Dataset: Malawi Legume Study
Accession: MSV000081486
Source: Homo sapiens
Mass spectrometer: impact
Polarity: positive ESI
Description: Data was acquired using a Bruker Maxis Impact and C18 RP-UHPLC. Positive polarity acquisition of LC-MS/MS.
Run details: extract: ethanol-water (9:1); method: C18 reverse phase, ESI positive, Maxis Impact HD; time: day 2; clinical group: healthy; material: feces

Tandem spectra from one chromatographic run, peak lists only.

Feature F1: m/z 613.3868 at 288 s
141.0174 33
159.0281 19
177.0388 16
365.3202 27
383.3334 100
384.3302 22
401.3371 21
413.2472 28
493.1964 18
577.3699 16

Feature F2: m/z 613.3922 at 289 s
141.0169 17
161.1322 8
172.9438 7
365.3213 20
383.3305 100
384.3366 41
401.3473 12
402.3437 7
559.3684 11
577.3713 8

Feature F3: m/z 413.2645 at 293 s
85.0273 14
147.0255 11
178.0123 9
240.8354 9
291.0599 12
373.2560 13
379.1593 12
393.2505 10
411.2827 21
413.2631 100

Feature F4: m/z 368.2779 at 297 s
85.0268 12
109.0608 7
109.1012 15
111.1161 11
132.0091 9
133.0995 12
179.1807 6
189.1707 8
286.1446 7
368.2809 100

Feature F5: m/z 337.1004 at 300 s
149.0629 100
153.0888 35
256.0743 44
256.1519 35
257.0707 46
276.9722 51
290.2118 37
314.0752 44
315.9068 42
319.1905 37

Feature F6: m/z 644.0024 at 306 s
139.0032 13
255.0817 12
333.1914 11
437.0718 11
453.1894 11
534.1398 11
597.7929 16
624.2045 12
641.0106 23
644.0085 100

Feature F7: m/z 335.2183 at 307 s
162.9805 58
193.0842 66
198.1026 58
214.9196 66
221.9380 100
241.0878 71
292.9190 66
292.9612 97
309.9461 61
333.1439 68

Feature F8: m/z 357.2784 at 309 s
81.0686 10
85.0266 10
133.1065 8
135.1159 9
147.1196 10
149.1258 8
161.1296 11
247.1705 9
339.2733 10
357.2821 100

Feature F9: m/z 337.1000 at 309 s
85.0336 7
99.0788 7
166.0917 8
176.8973 9
216.1822 6
226.1052 9
231.9447 8
269.0873 7
330.1845 9
337.1046 100

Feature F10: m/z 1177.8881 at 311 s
275.2014 2
339.2697 3
357.2793 100
358.2827 24
359.2854 3
375.2896 9
376.2934 3
785.5923 33
786.5961 17
787.6009 5

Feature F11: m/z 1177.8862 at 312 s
195.1373 2
339.2682 4
357.2793 100
358.2825 26
359.2850 3
375.2888 13
376.2915 4
785.5931 40
786.5961 17
787.6014 5

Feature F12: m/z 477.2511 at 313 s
395.2224 12
396.2356 8
413.2395 22
414.2397 13
431.2467 35
432.2528 14
449.2574 100
450.2566 14
467.2680 30
477.2531 9

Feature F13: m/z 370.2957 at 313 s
85.0283 44
180.8876 7
215.1797 7
247.9283 6
310.1841 6
338.0091 6
340.6951 8
355.9536 9
368.2884 8
370.2966 100

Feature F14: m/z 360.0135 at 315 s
85.0258 27
137.0031 13
148.0839 11
160.1023 12
189.1688 16
191.1321 12
213.1409 12
318.6798 14
358.2342 14
358.2887 100

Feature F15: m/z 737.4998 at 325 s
90.9784 6
356.9128 9
373.1779 5
455.9653 7
577.0238 5
606.4056 7
622.0262 7
672.2700 6
701.4171 6
737.5061 100

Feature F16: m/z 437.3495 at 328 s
121.1028 11
158.0943 10
175.1224 12
223.1441 10
298.2876 14
299.2629 14
309.1412 15
411.0199 11
421.3470 11
437.3520 100

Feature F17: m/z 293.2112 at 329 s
85.0262 10
86.0301 8
123.1156 9
151.1089 12
171.0542 9
230.8862 9
249.9373 9
261.9433 8
290.0978 10
293.2122 100

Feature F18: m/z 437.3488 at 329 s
158.0894 9
175.1183 6
214.9581 7
245.1400 10
329.1123 6
383.3316 10
401.3035 7
415.2041 6
420.3267 7
437.3524 100

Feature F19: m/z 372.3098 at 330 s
81.0709 11
85.0275 38
310.1867 7
328.3042 7
339.0109 8
355.2679 9
358.0082 9
360.0247 11
370.2931 30
372.3131 100

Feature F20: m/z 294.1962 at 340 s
85.1001 26
112.0275 23
149.0117 44
167.0278 36
203.1122 31
244.1463 23
255.2329 26
257.2044 22
275.1536 100
294.1946 67

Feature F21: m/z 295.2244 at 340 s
95.0857 18
97.1018 9
105.0685 9
121.1031 10
159.1177 13
206.1257 10
255.2322 11
256.1540 15
269.1536 11
295.2272 100

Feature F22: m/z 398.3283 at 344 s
85.0275 100
107.0841 14
173.0544 22
273.1311 15
275.1517 15
337.2000 15
339.2268 17
359.0702 15
367.0069 15
396.3092 23

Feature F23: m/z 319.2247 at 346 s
81.0722 8
95.0831 10
137.1359 11
174.8551 10
192.8890 9
250.0367 14
259.1781 10
274.1895 9
275.1321 10
319.2265 100

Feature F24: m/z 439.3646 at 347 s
85.0260 7
158.0976 11
253.1501 5
258.1516 5
314.1283 6
399.3391 6
403.0660 7
422.3412 8
437.3580 16
439.3643 100

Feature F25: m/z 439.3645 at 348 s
83.0888 7
158.0930 13
175.1189 8
195.0092 7
299.2529 6
380.3152 7
416.0595 6
422.3353 7
437.3445 12
439.3653 100

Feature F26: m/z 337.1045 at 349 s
89.0459 10
230.9377 8
231.1368 7
246.9142 8
269.2436 8
287.6890 7
302.9716 7
319.3150 9
335.3093 7
337.1052 100

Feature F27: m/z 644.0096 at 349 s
136.9182 20
154.9318 38
192.9508 20
539.2726 85
540.2767 22
557.2830 58
558.2897 28
598.3116 38
616.3311 24
644.0090 100

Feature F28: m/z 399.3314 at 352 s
85.0270 68
86.0324 37
135.1156 23
136.9146 24
256.2392 24
279.9384 28
299.7036 27
337.2020 30
378.0047 23
399.3294 100

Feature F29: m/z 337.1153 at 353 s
133.0672 37
202.0136 35
236.1157 42
240.2266 44
243.9396 42
271.1855 42
319.2296 40
320.2869 46
321.0402 35
331.2241 100

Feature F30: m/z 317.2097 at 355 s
81.0638 7
135.1181 7
156.0597 9
174.1356 8
175.0994 10
180.0306 6
197.9872 6
250.9359 7
286.0467 7
317.2122 100

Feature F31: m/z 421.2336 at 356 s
146.9822 6
165.0092 2
203.0434 3
221.0541 3
321.1445 13
322.1491 3
337.2006 2
355.2150 6
419.1808 3
421.2343 100

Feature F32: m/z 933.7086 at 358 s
261.1014 9
319.1949 11
337.2052 53
338.2086 10
343.2221 9
355.2160 99
356.2192 18
373.2283 9
635.4560 100
636.4611 40

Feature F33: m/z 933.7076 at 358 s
261.1014 7
319.1947 11
337.2053 50
338.2091 11
343.2219 8
355.2163 100
356.2202 19
635.4562 99
636.4603 38
637.4629 9

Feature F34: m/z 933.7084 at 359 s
319.1978 5
337.2054 43
338.2106 12
343.2183 6
355.2158 90
356.2192 10
373.2288 6
635.4567 100
636.4607 42
637.4622 8

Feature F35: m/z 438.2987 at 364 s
81.0717 83
90.9743 74
135.0479 83
216.0569 77
266.2852 80
267.2782 94
275.0639 100
320.9025 83
351.1884 77
380.3175 77

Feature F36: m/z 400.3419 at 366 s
85.0271 39
133.9696 7
144.1040 10
201.1849 7
257.1451 8
275.1597 15
296.2915 8
341.2588 7
398.3287 42
400.3379 100

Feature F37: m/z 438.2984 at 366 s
116.0695 27
158.0906 13
266.2829 23
267.2896 35
275.1531 39
276.1567 14
299.2532 16
320.2072 17
395.2493 14
438.3038 100

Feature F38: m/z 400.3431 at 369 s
85.0276 18
214.1098 3
239.2392 3
275.1515 3
298.1596 3
329.0923 2
339.2244 2
341.2670 5
398.3237 8
400.3439 100

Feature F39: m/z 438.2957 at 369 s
266.2447 8
266.2878 29
284.2955 21
316.0799 9
331.9532 12
372.1094 10
387.0767 8
392.9622 11
397.2629 9
438.2962 100

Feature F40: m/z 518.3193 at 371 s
104.1068 25
184.0718 11
259.8347 5
366.8782 5
459.2520 30
460.2571 17
515.2679 5
515.3222 17
516.3118 9
518.3214 100

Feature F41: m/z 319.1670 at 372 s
84.0911 68
84.9568 68
104.0979 78
135.1148 100
162.9658 70
176.9355 89
231.1567 92
271.1023 92
295.1475 73
299.1555 68

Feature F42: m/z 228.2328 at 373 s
109.1004 5
116.1100 5
119.9706 5
163.9435 15
168.9884 8
176.0144 8
177.0179 6
216.0683 8
219.0211 6
228.2338 100

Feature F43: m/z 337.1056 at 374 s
81.0649 8
125.0174 8
163.1141 8
230.8203 6
284.0845 10
292.2648 7
292.9106 7
319.1990 7
335.2030 12
337.1068 100

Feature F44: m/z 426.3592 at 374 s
85.0271 14
163.1515 3
181.1256 3
274.0937 3
285.1806 3
367.2874 7
369.1855 3
387.1991 6
424.3479 33
426.3597 100

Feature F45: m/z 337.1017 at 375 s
81.0687 7
97.1008 8
121.1000 7
221.9577 6
250.9407 7
266.1032 7
279.1164 6
280.9414 5
329.6646 5
337.1047 100

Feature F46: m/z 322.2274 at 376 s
109.1008 10
112.0277 36
131.0018 22
149.0126 22
217.1286 100
223.0274 9
223.0496 30
239.1378 9
320.2338 9
322.2253 99

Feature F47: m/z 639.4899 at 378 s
321.2108 26
322.2150 4
339.2216 100
340.2261 21
343.2125 4
357.2317 92
358.2376 17
375.2444 29
376.2441 8
639.4865 85

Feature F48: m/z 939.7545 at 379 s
321.2107 10
339.2215 40
340.2254 8
345.2383 14
357.2324 46
358.2357 9
375.2429 18
639.4876 100
640.4920 38
641.4944 9

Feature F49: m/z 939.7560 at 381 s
321.2107 12
339.2226 46
340.2241 8
345.2361 5
357.2325 48
358.2347 10
375.2430 22
639.4885 100
640.4920 35
641.4749 16

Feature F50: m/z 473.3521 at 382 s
217.1288 8
223.0466 6
285.1708 7
303.1852 18
322.2278 100
322.7310 53
323.2311 14
331.2309 6
377.2255 7
473.3495 22

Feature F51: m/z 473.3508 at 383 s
223.0515 9
303.1880 11
321.2006 8
321.2346 9
322.2274 100
322.7305 48
323.2258 12
359.2090 10
377.2287 8
473.3495 43

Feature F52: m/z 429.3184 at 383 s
85.0278 30
167.1018 6
273.1414 8
303.1865 33
357.2283 7
387.2080 13
405.2185 6
426.3662 15
427.3615 51
429.3201 100

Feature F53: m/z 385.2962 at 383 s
82.9467 11
131.0002 11
163.1495 13
169.1625 8
285.1772 15
303.1850 18
325.2253 9
357.2363 12
367.3466 8
385.2960 100

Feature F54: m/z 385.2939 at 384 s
205.1002 15
303.1836 19
321.2025 13
325.2292 15
339.2255 19
344.2093 11
357.2377 15
367.3152 11
367.3415 14
385.2918 100

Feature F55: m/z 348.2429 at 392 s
106.0740 6
109.1005 9
112.0277 9
223.0504 10
230.1363 13
311.1888 32
311.2538 6
329.1081 6
329.2023 24
348.2411 100

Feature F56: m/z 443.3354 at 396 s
156.1243 10
173.0213 9
224.9386 8
299.2210 10
311.1821 11
317.2032 18
425.7680 10
441.1540 10
441.3703 14
443.3316 100

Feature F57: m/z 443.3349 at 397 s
101.1071 9
111.0809 9
158.1008 11
184.0702 9
306.1393 9
317.1933 13
401.2132 14
441.1685 9
441.3686 20
443.3320 100

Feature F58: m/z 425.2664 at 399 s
85.0281 17
277.1665 2
350.2015 2
367.2831 6
374.7604 3
386.7818 2
393.2355 3
422.8118 2
423.2538 2
425.2659 100

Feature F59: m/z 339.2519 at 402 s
83.0864 14
97.0993 7
106.0375 11
153.1203 11
175.0789 6
279.8545 8
323.2447 7
327.9219 8
337.1049 100
339.2527 53

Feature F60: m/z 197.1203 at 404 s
81.0706 17
95.0822 20
98.9727 16
109.1013 13
119.0035 16
121.0979 11
123.1116 14
131.0016 57
149.0116 100
167.0236 13

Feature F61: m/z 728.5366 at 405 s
319.1972 3
337.2070 9
374.2601 35
374.7617 17
375.2613 6
377.2668 100
378.2695 16
551.3978 16
551.9003 12
552.3987 7

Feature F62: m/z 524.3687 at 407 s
88.0381 5
184.0740 100
185.0779 12
190.9838 4
260.0599 4
341.3039 16
342.3077 8
421.2709 6
508.3033 5
524.3737 25

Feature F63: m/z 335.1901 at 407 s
81.0679 77
167.0256 62
176.9802 64
185.0033 95
206.1044 56
223.0653 57
225.0454 66
317.1822 92
333.1551 100
333.3615 70

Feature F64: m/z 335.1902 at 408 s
107.0887 33
131.0016 50
188.9950 35
243.0361 46
253.0552 39
266.8658 35
272.0508 36
293.2149 53
317.1732 67
333.1537 100

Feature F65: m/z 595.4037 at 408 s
211.0667 8
317.1777 68
333.1786 9
335.1872 100
336.1926 35
337.1997 11
374.2603 10
411.3817 9
415.2297 9
477.2486 8

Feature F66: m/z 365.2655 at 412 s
81.0696 6
165.0340 7
184.0714 6
213.0375 6
237.0547 7
263.1383 6
297.9213 8
304.8784 7
335.2025 11
365.2657 100

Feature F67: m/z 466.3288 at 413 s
140.0838 7
154.0084 7
294.3172 26
295.3152 7
312.3297 31
345.2092 7
382.1194 8
392.2966 10
448.3165 11
466.3307 100

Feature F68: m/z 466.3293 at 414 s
228.9151 10
294.2792 9
294.3156 61
312.2888 10
312.3329 30
334.2581 9
353.2708 15
423.2761 21
448.3172 18
466.3328 100

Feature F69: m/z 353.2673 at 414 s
125.1039 7
135.0743 7
233.1447 6
284.9440 5
305.1817 5
313.2907 7
331.2986 14
351.2605 12
351.2952 5
353.2693 100

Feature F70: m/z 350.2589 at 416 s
112.0287 25
121.0330 7
149.0139 8
167.0234 5
223.0524 13
231.1428 45
313.2065 7
331.2182 17
332.2166 7
350.2592 100

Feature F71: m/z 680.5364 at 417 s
112.0281 3
223.0493 3
231.1427 7
350.2575 16
350.7601 7
353.2666 100
354.2699 14
515.3974 10
515.8995 8
516.4004 3

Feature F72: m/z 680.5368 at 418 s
112.0262 4
231.1426 9
350.2582 16
350.7555 4
353.2669 100
354.2692 11
515.4000 9
515.9013 4
516.4011 3
677.4837 3

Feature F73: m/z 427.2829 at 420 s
85.0268 14
93.0659 5
137.0135 5
187.1343 5
216.9794 5
367.1913 8
383.1578 6
392.4489 5
425.2068 5
427.2780 100

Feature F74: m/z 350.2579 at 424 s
112.0269 10
131.0009 7
149.0113 7
223.0544 9
231.1384 11
313.2113 13
313.2896 6
331.2159 29
332.2198 8
350.2594 100

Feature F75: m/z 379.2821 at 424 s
84.0799 6
109.0986 6
143.1048 5
145.9572 6
350.2672 6
376.7715 9
377.1763 7
377.2693 21
377.3411 6
379.2822 100

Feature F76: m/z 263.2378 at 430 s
81.0672 32
83.0817 12
92.0551 11
95.0839 25
109.1031 15
149.1330 17
153.1260 9
161.1362 11
245.2299 12
263.2387 100

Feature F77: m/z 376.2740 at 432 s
80.0481 6
81.0703 11
121.0661 7
138.1047 7
223.0518 10
321.2067 9
339.2213 10
339.2921 11
357.2272 10
376.2749 100

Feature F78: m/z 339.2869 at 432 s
81.0738 9
95.0825 11
109.1036 9
111.1067 9
205.0334 9
207.1353 13
265.2534 12
337.1067 100
337.2446 10
339.2905 54

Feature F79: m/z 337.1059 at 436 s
84.0442 7
123.1163 7
185.0415 7
211.0328 6
277.2141 6
306.2385 5
335.1490 7
335.1898 5
335.2625 5
337.1014 100

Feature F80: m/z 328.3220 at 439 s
95.0901 9
115.9656 6
182.8904 7
244.0654 8
251.1582 7
267.2673 6
285.2784 7
303.2691 6
310.3082 14
328.3233 100

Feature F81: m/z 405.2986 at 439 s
88.9863 7
125.0329 9
138.9292 6
256.9864 8
283.2707 6
319.1939 7
321.3322 7
337.2113 8
346.2152 10
405.3023 100

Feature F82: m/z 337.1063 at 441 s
81.0721 6
82.0635 7
131.0572 5
166.1660 7
217.1021 7
223.0500 4
314.1541 8
335.2636 6
337.1063 100

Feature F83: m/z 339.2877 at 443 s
111.1231 2
131.9501 2
230.0242 2
255.2334 2
263.2345 2
333.0493 2
337.1053 23
337.2098 2
337.2769 9
339.2884 100

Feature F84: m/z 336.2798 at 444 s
149.0115 15
186.1248 16
196.1399 17
205.1457 18
273.1459 12
285.2325 11
297.1999 13
313.2077 13
317.2349 11
336.2807 100

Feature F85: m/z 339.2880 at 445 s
85.0996 1
153.1642 2
235.7671 1
247.2439 1
263.2368 2
316.2493 1
321.3253 1
337.1021 18
337.2722 5
339.2883 100

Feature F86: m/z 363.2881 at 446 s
166.0525 5
172.9491 6
222.0085 5
229.0345 5
255.0733 5
267.1174 5
275.1577 6
281.1844 5
287.1030 6
363.2911 100

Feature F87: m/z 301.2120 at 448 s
86.1025 2
103.0780 3
240.2397 9
257.2481 4
258.1465 4
258.2523 20
259.2555 9
276.2626 10
277.2609 5
301.2114 100

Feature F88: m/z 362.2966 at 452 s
111.0976 22
128.9536 27
131.0027 53
134.9932 32
149.0070 54
191.1371 31
226.9563 47
357.8916 26
360.1214 27
362.2976 100

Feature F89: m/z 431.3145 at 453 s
120.0806 18
121.0737 3
151.0897 2
166.0879 29
167.0900 4
267.0806 2
297.1000 2
311.2967 2
412.3383 2
431.3120 100

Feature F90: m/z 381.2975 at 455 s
199.0187 5
203.0235 6
338.3392 10
339.1830 12
340.1826 4
341.1863 9
357.1937 10
359.1832 6
379.2847 12
381.2993 100

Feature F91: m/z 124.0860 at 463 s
83.0566 6
124.0859 100

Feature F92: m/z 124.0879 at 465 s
123.0906 18
124.0877 100

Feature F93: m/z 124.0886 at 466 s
83.0609 5
107.0584 5
115.9631 12
124.0877 100

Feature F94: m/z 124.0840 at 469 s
107.0851 4
116.9688 3
124.0868 100

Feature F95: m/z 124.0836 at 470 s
83.0590 4
115.9602 3
124.0875 100

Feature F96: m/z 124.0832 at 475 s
82.0648 85
83.0582 89
116.9729 100

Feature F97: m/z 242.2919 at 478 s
85.0949 100
127.1134 100
174.9680 94
176.0906 53
179.1426 59
184.8915 97
201.1026 62
210.1277 59
226.1312 47

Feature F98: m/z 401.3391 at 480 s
95.0836 9
101.0925 10
138.0542 9
156.9575 11
186.0115 10
265.1130 9
383.3297 9
399.2607 11
399.3035 23
401.3448 100

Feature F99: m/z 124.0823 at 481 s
84.0462 4
124.0859 100

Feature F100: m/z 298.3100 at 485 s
95.0863 4
109.1007 7
151.1486 7
184.8933 17
201.0959 5
229.2147 4
282.3058 6
298.3127 100

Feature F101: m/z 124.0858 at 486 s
83.0620 6
115.9641 4
124.0867 100

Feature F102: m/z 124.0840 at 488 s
82.9353 2
107.0512 4
124.0869 100

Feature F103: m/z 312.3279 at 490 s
80.9456 8
102.0933 5
104.9999 7
123.0461 5
247.9831 8
268.2917 7
279.1979 7
294.1982 6
295.2197 5
312.3275 100

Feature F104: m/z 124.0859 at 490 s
83.0598 7
84.0419 3
122.0957 3
124.0872 100

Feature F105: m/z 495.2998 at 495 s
155.0059 15
168.0309 8
173.0297 11
184.8899 15
242.8804 9
310.8174 8
357.1303 10
439.1721 8
448.6541 10
495.3054 100

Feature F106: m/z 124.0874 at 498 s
83.0580 2
124.0861 100

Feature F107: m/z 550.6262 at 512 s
131.0807 5
162.9082 7
282.2848 7
298.3485 15
386.9680 5
512.3074 5
535.5120 5
547.3842 5
547.4973 5
550.6283 100

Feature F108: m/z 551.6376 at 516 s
87.0334 9
162.0135 7
217.1450 9
315.0161 7
359.3477 7
382.7351 7
446.7175 10
516.1912 7
549.2892 9
551.6341 100

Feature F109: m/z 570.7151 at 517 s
181.8244 10
186.1220 10
267.1177 10
292.9786 9
293.1353 9
300.2888 13
336.9348 11
354.7971 11
568.5678 46
570.7176 100

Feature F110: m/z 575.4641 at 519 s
243.2168 12
264.2646 9
321.2404 20
346.7825 12
368.8041 11
416.7738 10
512.3546 10
572.0597 10
573.4941 13
575.4662 100

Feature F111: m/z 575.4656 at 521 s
90.9746 8
116.9714 6
200.9533 9
208.9232 6
291.1970 6
342.7757 9
560.4344 7
573.3516 7
573.4552 8
575.4628 100

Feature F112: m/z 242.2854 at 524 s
85.1004 13
184.8906 6
197.1094 5
200.1337 7
201.9241 5
202.8651 6
220.8736 7
242.2850 100

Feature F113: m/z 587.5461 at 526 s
80.9508 9
88.1259 9
126.0557 9
184.8878 10
248.8605 10
254.0206 9
299.1362 33
325.0515 10
506.9806 12
587.5474 100

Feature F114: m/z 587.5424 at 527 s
107.9641 67
117.0710 65
184.9866 62
215.1441 77
264.7292 67
299.1351 98
352.8018 100
447.7124 92
514.9617 69
585.4750 79

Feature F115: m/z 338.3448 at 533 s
85.1001 25
97.0873 23
121.1053 26
128.1042 27
132.9793 22
170.0257 21
184.8911 20
242.8442 22
253.8733 21
338.3420 100

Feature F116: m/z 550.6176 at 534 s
140.0708 27
184.8878 36
208.9128 33
210.1481 26
282.2855 31
298.3478 100
380.1493 29
489.0144 25
509.3569 37
547.4423 36

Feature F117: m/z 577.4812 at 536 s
90.9757 18
282.2774 17
295.2275 16
323.2545 13
331.7468 8
335.0643 8
346.7864 8
418.7964 9
575.3940 23
577.4826 100

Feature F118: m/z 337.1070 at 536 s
123.0407 4
163.1488 5
205.0892 5
233.0190 5
277.1390 4
303.3080 4
321.3117 5
326.9029 4
337.1025 100
